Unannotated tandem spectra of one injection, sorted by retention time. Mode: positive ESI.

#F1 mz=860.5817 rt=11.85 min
792.5952;100% / 793.6005;35% / 794.6140;11% / 367.1740;9% / 365.1426;7% / 857.6312;7%
563.3821;6% / 125.0940;6% / 854.5780;6% / 858.6448;6%

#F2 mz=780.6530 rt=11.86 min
255.2288;100% / 780.6469;35% / 297.2752;27% / 283.2598;26% / 256.2326;22% / 777.5826;18%
643.4674;15% / 778.5649;13% / 778.6729;9% / 337.1032;8%

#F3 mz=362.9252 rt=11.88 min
163.0721;100% / 105.0290;83% / 243.0933;27% / 164.0756;23% / 158.9613;10% / 105.0648;9%
237.1106;8% / 242.1740;8% / 77.0337;8% / 90.9714;7%

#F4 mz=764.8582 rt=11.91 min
764.8616;100% / 447.2951;100% / 438.2834;93% / 175.1299;90% / 233.1724;85% / 679.4657;79%
621.4189;66% / 505.3352;62% / 409.2639;61% / 762.5827;60%

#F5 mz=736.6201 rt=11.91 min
255.2277;100% / 283.2603;29% / 733.5625;21% / 256.2313;19% / 100.1068;16% / 284.2661;15%
255.2866;13% / 719.9017;11% / 451.2756;11% / 195.1354;10%

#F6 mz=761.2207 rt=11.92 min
233.1721;100% / 175.1301;93% / 117.0858;86% / 447.2936;67% / 563.3735;51% / 115.0723;49%
291.2186;46% / 505.3365;43% / 621.4157;42% / 737.5074;41%

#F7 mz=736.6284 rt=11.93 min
255.2290;100% / 283.2612;26% / 297.2800;18% / 256.2316;16% / 411.3640;14% / 733.5636;14%
153.0895;13% / 117.0896;12% / 734.5977;11% / 233.1500;11%

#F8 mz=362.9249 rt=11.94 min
163.0726;100% / 105.0299;91% / 243.0962;23% / 90.9733;14% / 164.0728;14% / 106.0325;10%
78.0349;10% / 275.1172;7% / 350.1663;7% / 361.3718;5%

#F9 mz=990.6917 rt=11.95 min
990.6816;100% / 987.7051;100% / 988.7031;43% / 117.0873;43% / 988.2146;39% / 987.1972;33%
244.1648;24% / 853.5689;17% / 302.2080;16% / 986.1837;15%

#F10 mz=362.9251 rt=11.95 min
163.0728;100% / 105.0291;60% / 158.9607;9% / 106.0334;9% / 164.0762;7% / 243.1026;6%
163.1018;6% / 361.1742;5% / 159.1145;5% / 91.0594;5%

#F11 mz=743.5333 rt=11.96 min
741.5795;100% / 309.2717;25% / 739.5854;17% / 397.3824;14% / 741.4928;13% / 117.0893;12%
740.6306;11% / 291.2132;11% / 622.4085;11% / 425.3322;11%

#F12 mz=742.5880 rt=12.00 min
742.5796;100% / 739.5974;48% / 309.2795;33% / 740.6082;25% / 175.1287;25% / 447.2991;22%
411.3819;20% / 351.2159;19% / 317.2063;18% / 186.1201;16%

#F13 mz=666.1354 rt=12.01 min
663.5519;100% / 664.5588;58% / 117.0874;19% / 447.2950;19% / 563.3752;17% / 175.1294;16%
505.3358;14% / 157.1177;13% / 389.2547;13% / 621.4136;13%

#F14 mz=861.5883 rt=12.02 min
792.5955;100% / 793.5978;32% / 794.6047;14% / 859.6115;9% / 662.6061;7% / 859.6611;7%
796.6141;7% / 337.1110;7% / 579.3980;7% / 814.5726;7%

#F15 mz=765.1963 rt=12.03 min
447.2879;100% / 445.2906;74% / 496.8284;68% / 467.3157;65% / 215.1457;61% / 157.1183;59%
505.3380;59% / 765.1983;58% / 115.0702;58% / 563.3738;57%

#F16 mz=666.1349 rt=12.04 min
663.5524;100% / 664.5529;63% / 447.2900;30% / 175.1301;24% / 389.2523;19% / 505.3298;19%
117.0868;16% / 233.1729;15% / 621.4186;15% / 186.1212;13%

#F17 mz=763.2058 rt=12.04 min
175.1294;100% / 117.0868;87% / 233.1740;84% / 447.2899;70% / 621.4138;65% / 679.4575;60%
186.1212;55% / 563.3767;54% / 157.1170;51% / 737.5074;49%

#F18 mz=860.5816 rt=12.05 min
792.5925;100% / 793.5942;34% / 794.6028;13% / 233.1740;11% / 467.3143;7% / 337.1057;7%
99.0770;6% / 217.1942;6% / 858.6397;6% / 581.4324;5%

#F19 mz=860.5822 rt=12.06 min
792.5926;100% / 793.5964;65% / 794.5915;18% / 857.6303;16% / 543.4351;11% / 858.6998;10%
641.4304;9% / 680.5992;7% / 117.0858;7% / 554.3728;7%

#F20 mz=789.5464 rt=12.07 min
789.5498;100% / 785.6072;35% / 786.5891;32% / 787.6041;32% / 786.6268;26% / 729.5282;23%
445.2363;23% / 353.1559;16% / 297.0955;15% / 187.1476;12%

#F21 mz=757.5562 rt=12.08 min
175.1295;100% / 757.5541;76% / 233.1716;74% / 117.0868;74% / 115.0729;44% / 679.4614;39%
157.1197;35% / 447.2855;35% / 445.2307;34% / 563.3804;32%

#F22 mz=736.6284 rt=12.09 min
255.2298;100% / 283.2609;18% / 256.2335;16% / 736.6294;12% / 521.3932;6% / 115.0729;6%
297.2748;6% / 167.1017;5% / 175.1388;5% / 226.9494;5%

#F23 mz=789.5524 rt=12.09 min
789.5491;100% / 787.5901;29% / 785.6116;25% / 786.5924;21% / 297.0980;20% / 764.1968;16%
764.5271;13% / 729.5285;13% / 764.8497;11% / 311.2975;9%

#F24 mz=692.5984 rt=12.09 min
255.2292;100% / 297.2724;14% / 283.2652;14% / 256.2343;12% / 284.2692;9% / 689.5039;7%
377.2257;6% / 667.7878;6% / 255.1535;6% / 183.2085;6%

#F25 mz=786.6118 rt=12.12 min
297.0988;100% / 786.6051;98% / 764.8500;61% / 445.2317;59% / 279.0820;48% / 353.1635;41%
784.6631;41% / 784.6133;34% / 337.1110;31% / 783.5833;29%

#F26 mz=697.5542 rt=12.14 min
697.5559;100% / 695.5765;22% / 283.2617;11% / 387.2461;7% / 415.2871;7% / 385.2366;7%
383.2216;6% / 609.7330;6% / 257.2424;6% / 171.1236;5%

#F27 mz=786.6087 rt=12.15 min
786.6132;100% / 297.0954;88% / 279.0825;45% / 445.2352;44% / 784.5741;41% / 353.1580;35%
783.5800;26% / 783.6420;26% / 729.5224;22% / 764.5319;18%

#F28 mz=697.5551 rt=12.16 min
697.5579;100% / 695.5759;28% / 631.4669;23% / 111.0770;8% / 235.1643;7% / 413.2823;7%
141.0889;7% / 233.0733;6% / 100.1077;6% / 256.2333;6%

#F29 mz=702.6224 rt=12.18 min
309.2774;100% / 699.5532;32% / 365.1337;21% / 631.4656;17% / 310.2823;13% / 700.5579;13%
392.2604;13% / 632.4800;11% / 401.2146;8% / 415.2866;8%

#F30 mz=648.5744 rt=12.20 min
337.1027;100% / 338.1066;15% / 255.2307;13%

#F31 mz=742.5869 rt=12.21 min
742.5819;100% / 739.5753;74% / 740.5793;36% / 256.2338;32% / 283.2595;22% / 397.3734;21%
671.5541;19% / 175.1283;18% / 456.3114;17% / 226.9473;16%

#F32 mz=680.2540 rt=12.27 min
365.1339;100% / 337.1020;41% / 366.1369;21% / 338.1054;12% / 283.2552;3% / 367.1391;2%

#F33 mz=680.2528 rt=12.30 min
365.1339;100% / 337.1022;39% / 366.1353;22% / 338.1076;9% / 367.1394;2%

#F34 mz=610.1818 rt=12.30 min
355.0683;100% / 299.0563;43% / 356.0671;38% / 167.0513;37% / 239.0886;29% / 418.9890;25%
309.2780;23% / 285.0038;22% / 281.0492;19% / 329.2065;16%

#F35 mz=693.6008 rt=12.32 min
255.2289;100% / 256.2373;11% / 693.5944;7% / 283.2633;6% / 151.1060;5% / 691.5150;5%
505.3336;4% / 298.2780;4% / 311.2932;4% / 209.1593;4%

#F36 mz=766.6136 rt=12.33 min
764.5225;100% / 764.8534;75% / 764.1858;65% / 438.2808;16% / 467.8107;14% / 467.3089;14%
409.2663;14% / 447.2845;11% / 525.8396;10% / 738.5026;10%

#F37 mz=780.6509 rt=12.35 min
255.2267;100% / 256.2292;20% / 777.6072;15% / 778.6075;13% / 283.2584;9% / 339.1805;8%
778.5496;7% / 496.8136;6% / 221.1308;6% / 776.5985;6%

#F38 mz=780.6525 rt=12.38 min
255.2295;100% / 256.2351;20% / 780.6487;20% / 777.6149;16% / 283.2603;10% / 778.6196;10%
776.6042;8% / 297.2788;8% / 187.1475;7% / 241.2133;6%

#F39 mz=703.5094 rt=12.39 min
365.1324;100% / 703.5156;51% / 310.2841;10% / 701.5235;9% / 226.9491;9% / 366.1352;7%
701.5872;6% / 213.1632;5% / 701.4872;5% / 403.2444;4%

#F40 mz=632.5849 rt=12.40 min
283.2590;100% / 227.1999;23% / 284.2629;20% / 255.2273;18% / 630.5737;15% / 337.0992;13%
347.2216;10% / 226.9466;9% / 201.1603;9% / 100.1129;8%

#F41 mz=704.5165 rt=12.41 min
365.1352;100% / 704.5184;22% / 366.1343;12% / 591.3998;7% / 702.5911;5% / 361.2384;4%
309.2810;4% / 702.5287;3% / 387.2376;3% / 263.1310;3%

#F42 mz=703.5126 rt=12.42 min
365.1331;100% / 703.5103;64% / 226.9510;13% / 701.5557;11% / 309.2752;10% / 591.3716;10%
310.2750;9% / 701.5107;9% / 397.3870;7% / 592.4105;6%

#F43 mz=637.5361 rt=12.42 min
637.5340;100% / 283.2621;45% / 355.2202;10% / 325.1953;10% / 285.2652;9% / 635.5179;8%
151.1074;8% / 337.1034;8% / 635.4799;7% / 158.9664;7%

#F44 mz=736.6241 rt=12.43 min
255.2283;100% / 283.2608;22% / 256.2345;18% / 241.2116;15% / 733.5599;11% / 298.2796;9%
455.3251;8% / 266.1371;7% / 297.2840;6% / 467.9265;6%

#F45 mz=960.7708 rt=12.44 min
309.2777;100% / 310.2779;37% / 960.7702;28% / 957.7082;11% / 687.1362;11% / 958.6527;10%
353.3039;9% / 365.1398;9% / 309.2423;8% / 407.3085;8%

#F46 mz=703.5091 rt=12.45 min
365.1344;100% / 703.5114;63% / 309.2709;12% / 701.5208;10% / 227.1954;9% / 226.9460;9%
591.4011;8% / 366.1393;8% / 361.2392;6% / 310.2774;6%

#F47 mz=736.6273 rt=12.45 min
255.2301;100% / 297.2789;17% / 283.2602;12% / 337.1053;9% / 411.3546;9% / 256.2307;8%
733.6129;7% / 212.2081;7% / 733.5587;7% / 216.9194;7%

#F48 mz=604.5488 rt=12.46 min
255.2296;100% / 365.1339;16% / 319.2065;10% / 256.2303;7% / 366.1353;6% / 309.2732;6%
180.2056;6% / 300.8922;5% / 97.0242;5% / 216.9178;5%

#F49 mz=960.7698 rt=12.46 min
309.2774;100% / 960.7679;36% / 291.2729;14% / 109.0941;9% / 206.1330;9% / 958.7008;9%
315.2852;8% / 323.2222;8% / 213.1605;8% / 310.2821;8%

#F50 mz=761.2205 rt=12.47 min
233.1729;100% / 175.1297;98% / 117.0860;92% / 447.2892;63% / 157.1174;62% / 505.3355;50%
679.4649;48% / 737.5070;47% / 115.0726;41% / 291.2147;38%

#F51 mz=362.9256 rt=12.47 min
163.0705;100% / 105.0294;78% / 243.0984;14% / 164.0767;12% / 106.0333;12% / 226.9541;7%
50.9855;6% / 303.1918;6% / 304.1871;6% / 165.0771;6%

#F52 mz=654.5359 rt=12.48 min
337.1032;100% / 338.1067;40% / 654.5323;15% / 339.1111;6% / 652.5492;5% / 317.1649;5%
309.2766;4% / 651.5111;2% / 651.5634;2% / 149.0924;2%

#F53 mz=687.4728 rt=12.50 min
687.4736;100% / 175.1309;67% / 447.2952;61% / 563.3717;48% / 438.2861;40% / 685.4438;39%
621.4178;36% / 496.8261;34% / 409.2616;34% / 680.4658;32%

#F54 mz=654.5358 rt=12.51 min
337.1029;100% / 338.1065;41% / 654.5347;16% / 651.5557;8% / 652.5605;6% / 309.2797;6%
317.1688;6% / 283.2631;4% / 339.1015;3% / 343.2256;3%

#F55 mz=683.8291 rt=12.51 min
366.1363;100% / 365.1356;81% / 447.2894;66% / 233.1724;66% / 367.1379;53% / 175.1299;50%
389.2516;47% / 117.0874;44% / 621.4177;38% / 291.2127;36%

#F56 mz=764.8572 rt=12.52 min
233.1712;100% / 764.8684;90% / 737.5089;85% / 117.0874;84% / 621.4304;75% / 175.1292;70%
467.8040;68% / 438.2812;67% / 467.3013;65% / 496.3299;65%

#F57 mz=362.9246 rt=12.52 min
163.0729;100% / 105.0281;41% / 106.0312;34% / 164.0756;29% / 243.0959;22% / 226.9523;20%
158.9646;20% / 165.0782;13% / 361.2209;13% / 90.9739;11%

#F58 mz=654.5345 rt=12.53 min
337.1024;100% / 338.1067;44% / 654.5365;16% / 651.5518;5% / 317.1669;5% / 339.1049;5%
309.2782;5% / 340.1085;3% / 369.2403;3% / 139.0727;3%

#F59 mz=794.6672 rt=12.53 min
283.2606;100% / 311.2951;42% / 794.6628;39% / 284.2657;20% / 792.6164;16% / 439.3442;16%
792.5911;15% / 123.0750;11% / 791.6371;11% / 269.2484;11%

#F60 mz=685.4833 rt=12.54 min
621.4147;100% / 389.2500;99% / 175.1286;91% / 157.1190;84% / 117.0860;79% / 505.3385;73%
679.4565;72% / 447.2946;71% / 563.3721;63% / 683.5466;58%

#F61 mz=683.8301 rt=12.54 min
366.1393;100% / 365.1343;83% / 117.0862;82% / 233.1716;68% / 175.1297;63% / 389.2513;50%
337.1030;48% / 664.4536;48% / 447.2890;46% / 338.1104;42%

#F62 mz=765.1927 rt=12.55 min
409.2643;100% / 117.0871;95% / 679.4591;81% / 157.1174;75% / 380.2390;75% / 447.2838;73%
445.2902;72% / 763.6249;71% / 438.2824;67% / 467.3057;57%

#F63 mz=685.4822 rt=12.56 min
563.3792;100% / 447.2910;84% / 679.4605;83% / 233.1721;81% / 621.4163;72% / 175.1287;70%
505.3332;67% / 506.3365;52% / 389.2529;50% / 117.0878;45%

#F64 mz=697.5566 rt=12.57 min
697.5588;100% / 695.5383;31% / 695.5742;30% / 627.4905;6% / 256.2336;6% / 209.0735;6%
662.6450;5% / 253.0745;5% / 283.2744;5% / 695.2383;5%

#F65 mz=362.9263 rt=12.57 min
105.0281;100% / 163.0716;94% / 164.0777;49% / 243.0957;24% / 106.0336;21% / 107.0335;14%
111.0409;10% / 277.0961;10% / 318.1535;10% / 158.9593;9%

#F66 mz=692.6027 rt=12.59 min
255.2294;100% / 283.2622;26% / 297.2745;26% / 379.2603;15% / 690.5604;13% / 256.2316;11%
216.9175;9% / 689.5211;8% / 259.1680;8% / 583.3879;8%

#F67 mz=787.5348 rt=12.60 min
124.0825;100% / 785.6049;13% / 125.0867;13% / 445.2258;11% / 785.5333;6% / 147.1129;6%
783.6462;5% / 149.1299;5% / 764.1957;5% / 395.3896;5%

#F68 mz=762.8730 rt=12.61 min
233.1734;100% / 117.0876;91% / 175.1297;66% / 621.4184;51% / 505.3364;46% / 679.4589;45%
737.5005;43% / 389.2509;42% / 157.1189;41% / 447.2898;40%

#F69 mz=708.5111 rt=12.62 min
365.1356;100% / 551.3278;48% / 607.3889;43% / 495.2640;31% / 608.3934;27% / 366.1394;23%
663.4506;20% / 664.4625;17% / 552.3406;17% / 454.9587;5%

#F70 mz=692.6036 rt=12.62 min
255.2277;100% / 256.2348;24% / 283.2605;17% / 297.2802;16% / 689.4522;11% / 241.2128;11%
380.2547;9% / 175.1314;7% / 690.5513;7% / 379.2637;6%

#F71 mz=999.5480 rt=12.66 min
337.1024;100% / 338.1057;18% / 685.4333;10% / 686.4389;4% / 339.1028;3%

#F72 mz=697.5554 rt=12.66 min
697.5585;100% / 695.5765;19% / 256.2323;15% / 695.5220;13% / 413.2681;10% / 695.4700;10%
166.1162;8% / 401.2191;8% / 251.1207;7% / 189.1235;7%

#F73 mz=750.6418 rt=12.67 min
283.2592;100% / 284.2631;30% / 311.2934;26% / 747.5882;18% / 269.2392;16% / 149.1317;15%
748.5620;13% / 95.0799;12% / 133.0980;12% / 255.2347;9%

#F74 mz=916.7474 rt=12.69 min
309.2773;100% / 310.2791;19% / 916.7476;13% / 913.6893;11% / 365.1424;7% / 353.3069;6%
109.0997;6% / 233.1724;6% / 226.9511;6% / 301.2096;5%

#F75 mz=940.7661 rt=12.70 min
283.2593;100% / 940.7592;37% / 937.6724;10% / 284.2610;10% / 938.6582;9% / 133.0827;9%
271.2639;8% / 239.1455;7% / 937.7211;7% / 89.0548;7%

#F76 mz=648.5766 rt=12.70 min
337.1019;100% / 255.2284;26% / 338.1058;14% / 256.2295;5% / 297.2738;5% / 307.1810;2%

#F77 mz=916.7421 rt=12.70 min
309.2770;100% / 310.2773;22% / 916.7531;14% / 914.6677;9% / 913.6998;7% / 337.1027;7%
912.6896;6% / 117.0856;5% / 89.0546;5% / 469.2881;5%

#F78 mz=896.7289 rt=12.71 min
283.2595;100% / 896.7339;33% / 327.2863;18% / 233.0794;15% / 893.6431;15% / 893.7256;15%
295.2140;14% / 284.2674;13% / 133.0841;13% / 894.7224;13%

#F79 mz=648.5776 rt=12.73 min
337.1021;100% / 255.2283;14% / 338.1054;11% / 283.2600;3%

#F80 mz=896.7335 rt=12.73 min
894.7257;100% / 283.2599;77% / 893.6432;48% / 892.6699;43% / 893.7098;42% / 838.6271;38%
151.1126;37% / 152.1151;35% / 282.2777;35% / 491.4243;30%

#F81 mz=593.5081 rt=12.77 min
593.5112;100% / 283.2566;10% / 151.1077;6% / 282.0532;4% / 311.2012;4% / 591.5128;4%
112.0801;3% / 224.1181;3% / 487.3569;3% / 365.1307;3%

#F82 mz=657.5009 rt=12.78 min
317.1688;100% / 657.5043;34% / 654.5389;29% / 309.2837;18% / 655.5258;16% / 119.0793;11%
343.2227;9% / 594.4334;8% / 330.2531;8% / 153.0875;7%

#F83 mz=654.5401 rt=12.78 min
337.1021;100% / 338.1066;47% / 654.5416;13% / 317.1696;9% / 339.1092;7% / 651.5471;6%
183.0993;4% / 652.5675;3% / 283.2549;3% / 652.5208;3%

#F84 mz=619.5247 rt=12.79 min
619.5239;100% / 617.4978;3% / 175.1432;3% / 307.1913;2% / 97.0997;2% / 226.9509;2%
310.2773;2% / 311.2776;2% / 276.1652;2% / 164.9172;2%

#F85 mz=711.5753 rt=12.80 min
711.5676;100% / 366.1353;44% / 365.1321;39% / 401.2338;18% / 367.1379;17% / 337.0979;13%
709.5336;13% / 663.4554;13% / 607.3864;12% / 429.2524;12%

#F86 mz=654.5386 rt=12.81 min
337.1015;100% / 338.1049;51% / 654.5339;20% / 317.1703;17% / 339.1117;9% / 651.5401;8%
183.0956;6% / 195.0989;5% / 213.1087;4% / 153.0861;4%

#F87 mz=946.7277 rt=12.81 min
946.7156;100% / 943.6891;36% / 944.6821;34% / 942.7665;29% / 943.7697;29% / 880.6666;28%
365.1357;27% / 362.9238;24% / 437.2961;22% / 722.5789;22%

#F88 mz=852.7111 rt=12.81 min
283.2623;100% / 852.7019;43% / 849.6825;38% / 177.1236;20% / 850.6992;17% / 565.4177;16%
337.1074;15% / 226.9554;15% / 284.2622;14% / 567.4374;13%

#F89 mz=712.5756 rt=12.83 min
712.5786;100% / 366.1368;39% / 709.4865;25% / 495.3120;21% / 365.1339;20% / 373.2300;18%
709.9879;18% / 317.2038;18% / 109.0894;17% / 642.4501;17%

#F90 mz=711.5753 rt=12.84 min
711.5749;100% / 366.1364;41% / 365.1338;29% / 607.3798;16% / 709.5540;12% / 551.3246;11%
709.5241;10% / 367.1461;10% / 401.2184;9% / 641.4434;9%

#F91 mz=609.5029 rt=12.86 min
609.5011;100% / 295.1992;22% / 607.4857;9% / 296.2072;8% / 607.5250;8% / 255.2311;7%
90.9717;5% / 338.1163;5% / 119.0822;4% / 256.2350;4%

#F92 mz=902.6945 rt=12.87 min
902.7037;100% / 284.2620;47% / 899.7257;38% / 838.6358;36% / 365.1345;35% / 899.6715;30%
229.1556;24% / 218.9208;22% / 149.1348;20% / 216.9210;19%

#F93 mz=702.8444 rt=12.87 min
365.1364;100% / 283.2599;27% / 430.9148;15% / 233.1726;15% / 699.5679;10% / 158.1208;10%
226.9474;9% / 700.6451;9% / 700.5469;8% / 176.1327;8%

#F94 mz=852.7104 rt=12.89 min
283.2612;100% / 852.7107;35% / 284.2628;26% / 850.6970;12% / 849.6897;10% / 226.9508;6%
539.4230;5% / 273.1845;5% / 177.1095;5% / 365.1338;5%

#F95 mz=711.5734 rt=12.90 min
711.5735;100% / 365.1351;58% / 366.1375;47% / 401.2260;22% / 183.0989;16% / 709.5907;15%
429.2615;12% / 361.2354;12% / 95.0814;12% / 367.1319;11%

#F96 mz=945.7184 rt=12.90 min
945.7228;100% / 283.2642;57% / 943.9175;42% / 943.4229;26% / 943.7629;22% / 943.6749;20%
133.0840;18% / 207.0959;14% / 119.0817;14% / 533.3959;12%

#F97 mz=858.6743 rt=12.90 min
858.6693;100% / 854.6275;21% / 157.1220;16% / 284.2615;16% / 856.6496;16% / 681.6175;13%
283.2603;13% / 360.8680;12% / 505.3285;12% / 181.1174;12%

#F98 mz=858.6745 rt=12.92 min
858.6753;100% / 283.2632;34% / 117.0880;33% / 855.6460;25% / 285.2632;23% / 854.6251;22%
856.7100;21% / 351.7287;20% / 737.4988;18% / 273.1787;17%

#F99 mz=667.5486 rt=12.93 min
667.5441;100% / 226.9529;29% / 365.1377;21% / 337.0959;18% / 309.2865;12% / 97.0995;10%
149.1213;10% / 366.1303;10% / 496.8187;10% / 310.2847;9%

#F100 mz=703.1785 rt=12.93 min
365.1359;100% / 283.2620;26% / 175.1296;19% / 411.3578;16% / 233.1695;13% / 525.3563;11%
311.2913;8% / 701.5273;8% / 135.0980;8% / 621.4160;8%

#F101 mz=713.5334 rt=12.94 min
711.5742;100% / 713.5346;59% / 401.2275;52% / 403.2422;14% / 402.2342;11% / 710.5818;9%
431.3271;9% / 90.9687;8% / 387.2486;7% / 195.0959;7%

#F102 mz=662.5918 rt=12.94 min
283.2628;100% / 284.2608;31% / 269.2448;23% / 255.2278;13% / 660.5397;9% / 351.2259;9%
659.5154;8% / 551.3242;8% / 95.0807;8% / 254.2636;7%

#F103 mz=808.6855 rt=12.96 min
283.2621;100% / 808.6840;28% / 284.2644;21% / 806.6420;14% / 147.1130;12% / 163.1454;10%
113.1294;9% / 416.5061;9% / 337.0935;8% / 338.1013;8%

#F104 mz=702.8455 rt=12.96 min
365.1337;100% / 117.0868;25% / 175.1332;25% / 679.4617;24% / 233.1742;23% / 115.0727;23%
447.2938;19% / 157.1202;18% / 312.2980;17% / 411.3469;16%

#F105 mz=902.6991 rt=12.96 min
902.6956;100% / 899.7183;28% / 899.9101;25% / 900.4017;18% / 900.7235;16% / 284.2606;15%
898.7493;14% / 616.4677;13% / 365.1356;11% / 900.9005;11%

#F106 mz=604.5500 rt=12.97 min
255.2298;100% / 365.1365;23% / 256.2338;15% / 161.0414;12% / 291.1873;11% / 261.1092;10%
262.1489;10% / 283.2651;9% / 292.2259;8% / 295.2022;8%

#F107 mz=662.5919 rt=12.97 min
283.2594;100% / 284.2621;27% / 269.2397;18% / 124.0856;14% / 309.2791;12% / 230.1557;10%
255.2276;7% / 473.9659;7% / 607.3928;7% / 347.2230;7%

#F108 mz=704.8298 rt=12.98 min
365.1338;100% / 283.2614;21% / 366.1392;17% / 447.2865;8% / 679.4597;7% / 233.1773;6%
291.2127;6% / 680.4637;5% / 115.0713;5% / 379.2456;5%

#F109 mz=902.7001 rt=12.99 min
902.6992;100% / 900.3920;65% / 899.8943;51% / 899.6874;44% / 899.7261;38% / 900.6917;25%
283.2605;24% / 365.1280;24% / 900.8950;21% / 900.7608;21%

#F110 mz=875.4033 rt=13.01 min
872.7126;100% / 309.2797;84% / 873.7211;83% / 873.6622;35% / 875.4016;34% / 207.1025;30%
133.0864;27% / 163.0748;27% / 233.1175;20% / 165.0531;19%

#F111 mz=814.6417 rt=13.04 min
814.6428;100% / 531.4088;32% / 226.9493;31% / 636.5936;30% / 280.2594;27% / 811.6072;26%
430.9162;25% / 812.3345;24% / 119.0824;23% / 637.5977;23%

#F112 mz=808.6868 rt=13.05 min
283.2601;100% / 808.6805;23% / 284.2629;23% / 133.0832;8% / 806.6752;6% / 805.6142;4%
415.3471;4% / 523.3793;3% / 207.1016;3% / 450.3930;3%

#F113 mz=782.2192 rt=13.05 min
175.1300;100% / 117.0863;71% / 233.1730;71% / 409.7713;37% / 157.1182;36% / 244.1603;34%
679.4575;33% / 505.3290;32% / 621.4074;31% / 115.0702;30%

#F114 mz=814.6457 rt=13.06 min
814.6458;100% / 337.1020;46% / 636.5845;43% / 533.4301;32% / 811.5965;23% / 812.6584;22%
812.6075;20% / 284.2694;17% / 812.3376;17% / 193.1016;17%

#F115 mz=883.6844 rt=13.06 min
883.6865;100% / 311.2912;34% / 881.6736;33% / 880.7352;25% / 879.7026;23% / 226.9519;23%
880.6756;20% / 109.1002;13% / 133.0982;13% / 211.1616;12%

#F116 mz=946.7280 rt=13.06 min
946.7258;100% / 283.2589;30% / 284.2656;27% / 943.7666;26% / 943.6750;20% / 944.6983;16%
158.9602;14% / 942.7736;13% / 944.7687;12% / 109.0967;11%

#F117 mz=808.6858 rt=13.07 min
283.2611;100% / 808.6896;17% / 284.2622;13% / 133.0813;6% / 806.6797;4% / 315.2836;4%
177.1144;3% / 285.2594;3% / 549.4241;3% / 413.3654;3%

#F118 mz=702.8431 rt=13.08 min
365.1333;100% / 215.1428;25% / 447.2938;25% / 505.3365;24% / 117.0855;21% / 175.1291;19%
233.1715;19% / 467.3070;16% / 496.3279;15% / 291.2168;13%

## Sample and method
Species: Homo sapiens
Instrument: maXis
Study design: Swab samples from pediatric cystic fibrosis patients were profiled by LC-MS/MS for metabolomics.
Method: maXis LC-MS/MS
Clinical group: pediatric cystic fibrosis
Study: Pediatric CF samples
Tags: Cystic fibrosis, pediatric
